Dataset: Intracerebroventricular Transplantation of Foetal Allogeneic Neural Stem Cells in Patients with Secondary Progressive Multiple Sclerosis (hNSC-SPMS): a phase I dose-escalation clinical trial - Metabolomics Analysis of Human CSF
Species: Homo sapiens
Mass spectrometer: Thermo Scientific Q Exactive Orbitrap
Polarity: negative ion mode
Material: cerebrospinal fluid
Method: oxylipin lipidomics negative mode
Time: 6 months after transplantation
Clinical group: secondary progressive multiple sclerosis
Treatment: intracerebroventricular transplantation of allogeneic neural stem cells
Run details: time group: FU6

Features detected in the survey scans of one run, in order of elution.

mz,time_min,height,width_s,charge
563.036,5.11,2.3e4,2,-
537.078,5.11,2.3e4,2,-
635.037,5.11,2.3e5,2,1
645.066,5.11,2.0e5,3,1
623.126,5.11,8.2e4,5,1
581.048,5.11,6.9e4,2,-
627.109,5.11,5.9e4,4,1
527.021,5.11,5.7e4,3,-
639.034,5.11,5.1e4,2,-
131.034,5.11,3.1e4,8,-
638.126,5.11,2.9e4,4,-
342.960,5.11,2.8e4,2,-
713.054,5.11,2.7e4,3,-
662.056,5.11,2.5e4,3,-
607.001,5.11,2.4e4,3,-
269.151,5.11,2.4e4,23,-
320.977,5.11,2.0e4,2,-
647.110,5.12,1.2e5,2,1
725.323,5.12,8.6e4,2,1
701.428,5.12,8.2e4,2,1
698.287,5.12,4.9e4,2,-
691.398,5.12,3.9e4,2,-
701.165,5.12,3.6e4,2,-
689.093,5.12,3.5e4,2,1
611.134,5.12,3.3e4,2,-
525.042,5.12,2.8e4,8,-
759.044,5.12,2.8e4,3,1
639.127,5.12,2.3e4,5,-
315.058,5.12,1.6e5,3,-
659.028,5.12,1.5e5,3,1
632.125,5.12,3.8e4,4,-
739.339,5.12,3.0e4,2,-
316.057,5.12,2.8e4,3,-
714.055,5.12,2.0e4,2,-
369.141,5.14,8.5e4,3,1
605.239,5.14,4.0e4,3,1
415.147,5.14,3.3e4,3,-
257.212,5.14,2.9e4,4,-
581.241,5.14,2.3e4,2,-
583.257,5.15,2.4e5,3,1
333.138,5.15,8.5e4,2,-
351.221,5.16,3.0e4,3,-
505.302,5.16,2.1e4,3,-
613.076,5.16,6.1e4,4,1
553.037,5.16,3.0e4,4,1
431.209,5.17,2.9e4,3,-
357.014,5.19,3.2e5,3,-
359.011,5.19,5.4e4,3,-
573.091,5.19,5.1e4,3,-
431.124,5.19,3.5e4,5,-
575.090,5.19,2.5e4,3,-
597.081,5.19,1.8e5,3,1
271.228,5.19,7.7e4,4,1
643.087,5.19,6.8e4,2,1
477.370,5.19,2.9e4,2,-
633.058,5.19,2.9e4,3,1
353.216,5.19,2.3e4,6,-
523.062,5.20,2.4e5,3,1
559.039,5.20,4.3e4,3,1
531.318,5.21,6.0e4,3,1
733.138,5.22,9.8e4,2,1
723.108,5.22,2.7e4,2,1
151.050,5.23,4.1e4,25,-
116.920,5.24,2.7e4,9,-
694.431,5.24,2.2e4,3,-
321.210,5.24,7.6e4,3,-
395.247,5.24,2.6e4,2,-
573.091,5.25,9.2e4,2,-
475.364,5.25,3.3e4,2,-
685.417,5.26,2.9e4,2,-
657.161,5.26,2.4e4,7,-
537.114,5.26,2.3e4,2,-
519.104,5.27,1.0e5,2,-
576.107,5.28,2.7e5,3,-
300.026,5.28,2.4e5,4,-
167.019,5.28,2.3e5,3,-
150.988,5.28,1.6e5,3,-
225.757,5.28,1.2e5,3,-
301.041,5.29,2.5e5,3,-
137.044,5.29,2.1e5,3,-
242.039,5.29,1.8e5,3,-
136.047,5.29,2.8e5,3,-
221.049,5.29,2.0e5,3,-
140.071,5.29,1.9e5,3,-
133.068,5.29,1.6e5,3,-
598.130,5.29,1.4e5,3,-
311.099,5.29,1.0e5,3,-
312.497,5.30,3.4e5,2,-
626.168,5.30,3.2e5,3,1
136.050,5.30,2.8e5,3,-
223.677,5.30,1.5e5,2,-
225.378,5.30,1.5e5,2,-
239.669,5.30,1.3e5,2,-
435.082,5.30,3.2e5,6,-
599.114,5.30,2.3e5,2,-
643.141,5.30,2.1e5,2,-
449.312,5.30,1.9e5,1,-
639.182,5.30,1.5e5,3,-
101.932,5.30,1.1e5,2,-
596.103,5.30,1.1e5,3,-
